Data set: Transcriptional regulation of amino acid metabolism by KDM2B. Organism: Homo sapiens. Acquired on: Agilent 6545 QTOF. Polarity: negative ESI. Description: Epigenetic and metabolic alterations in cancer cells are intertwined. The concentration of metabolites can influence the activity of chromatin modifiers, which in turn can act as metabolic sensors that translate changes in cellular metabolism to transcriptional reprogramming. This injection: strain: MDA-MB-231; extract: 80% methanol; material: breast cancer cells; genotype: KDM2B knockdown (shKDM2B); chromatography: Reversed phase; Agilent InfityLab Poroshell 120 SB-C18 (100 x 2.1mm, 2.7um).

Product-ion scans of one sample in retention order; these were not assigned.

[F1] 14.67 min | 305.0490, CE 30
# MZ | Height
130.0164 | 0.149
131.0121 | 0.128
173.0266 | 0.383
174.0241 | 1.000
175.0192 | 0.464
181.0084 | 0.049
216.9874 | 0.055
220.9830 | 0.054
243.0307 | 0.084
244.0295 | 0.122
244.9830 | 0.084
261.0437 | 0.112
262.0376 | 0.127
264.9905 | 0.122
284.9978 | 0.057
286.0417 | 0.106
287.0393 | 0.529
288.0337 | 0.415

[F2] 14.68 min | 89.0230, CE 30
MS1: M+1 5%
# MZ | Height
50.3440 | 0.047
53.1982 | 0.050
65.2739 | 0.051
70.3713 | 0.194
71.0123 | 0.057
89.0232 | 1.000

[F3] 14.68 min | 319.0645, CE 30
# MZ | Height
130.0166 | 0.294
131.0123 | 0.274
173.0269 | 0.259
174.0243 | 1.000
175.0193 | 0.462
187.0430 | 0.199
188.0391 | 0.693
189.0363 | 0.302
194.9862 | 0.171
214.9942 | 0.331
238.9958 | 0.165
258.0453 | 0.146
278.9885 | 0.384
287.0395 | 0.230
288.0338 | 0.155
298.9917 | 0.389
301.0515 | 0.640
302.0498 | 0.578

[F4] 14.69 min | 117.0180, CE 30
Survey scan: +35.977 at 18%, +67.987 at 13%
# MZ | Height
73.0277 | 1.000
75.8895 | 0.261
80.1057 | 0.209
99.9243 | 0.247

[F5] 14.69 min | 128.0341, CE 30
# MZ | Height
60.0842 | 0.360
62.8557 | 0.348
69.5972 | 0.297
70.7451 | 0.781
128.0344 | 1.000

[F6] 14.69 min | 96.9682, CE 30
# MZ | Height
67.9634 | 0.023
78.9574 | 1.000
79.9556 | 0.051

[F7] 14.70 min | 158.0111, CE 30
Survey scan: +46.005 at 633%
# MZ | Height
70.9975 | 0.022
86.0092 | 0.029
86.9921 | 0.043
92.9947 | 0.065
97.0644 | 0.042
102.9878 | 0.096
113.0600 | 0.037
114.9876 | 0.108
129.0198 | 0.096
130.0165 | 0.919
131.0122 | 1.000
158.0106 | 0.259

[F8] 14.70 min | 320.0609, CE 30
# MZ | Height
130.0152 | 0.227
131.0123 | 0.338
174.0241 | 1.000
175.0192 | 0.966
188.0390 | 0.609
189.0354 | 0.549
204.9881 | 0.181
216.9874 | 0.167
254.9864 | 0.264
258.0414 | 0.187
276.0549 | 0.317
278.9841 | 0.205
287.0395 | 0.240
288.0338 | 0.429
298.9917 | 0.166
301.0520 | 0.341
302.0497 | 0.954
303.0487 | 0.343

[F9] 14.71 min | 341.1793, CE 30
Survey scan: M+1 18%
# MZ | Height
75.9177 | 0.011
100.9853 | 0.012
190.0809 | 0.010
208.8156 | 0.011
216.9900 | 0.056
236.9967 | 0.084
253.1351 | 0.011
254.9866 | 0.081
292.9837 | 0.012
300.9926 | 0.042
320.9803 | 0.045
341.1785 | 1.000

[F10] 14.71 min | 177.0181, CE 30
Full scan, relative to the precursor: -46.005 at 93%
# MZ | Height
88.9970 | 0.090
92.9947 | 0.914
113.0007 | 1.000
115.0190 | 0.147
130.0166 | 0.110
131.0138 | 0.510
132.0121 | 0.801
137.0019 | 0.091
177.0172 | 0.387

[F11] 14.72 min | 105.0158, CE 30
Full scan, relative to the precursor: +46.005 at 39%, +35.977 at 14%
# MZ | Height
67.1476 | 0.348
69.7859 | 0.332
70.9521 | 1.000
89.3620 | 0.380

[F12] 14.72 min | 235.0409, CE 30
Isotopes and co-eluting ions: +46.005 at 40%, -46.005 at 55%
# MZ | Height
89.0033 | 0.091
102.0036 | 0.239
102.9998 | 1.000
104.0196 | 0.084
105.0158 | 0.110
131.0123 | 0.086
159.0083 | 0.136
170.9878 | 0.073
173.0269 | 0.060
174.0217 | 0.200
188.0388 | 0.271
189.0363 | 0.502
194.9862 | 0.159
214.9946 | 0.330
216.0385 | 0.108
217.0334 | 0.541
218.0312 | 0.678
235.0399 | 0.172
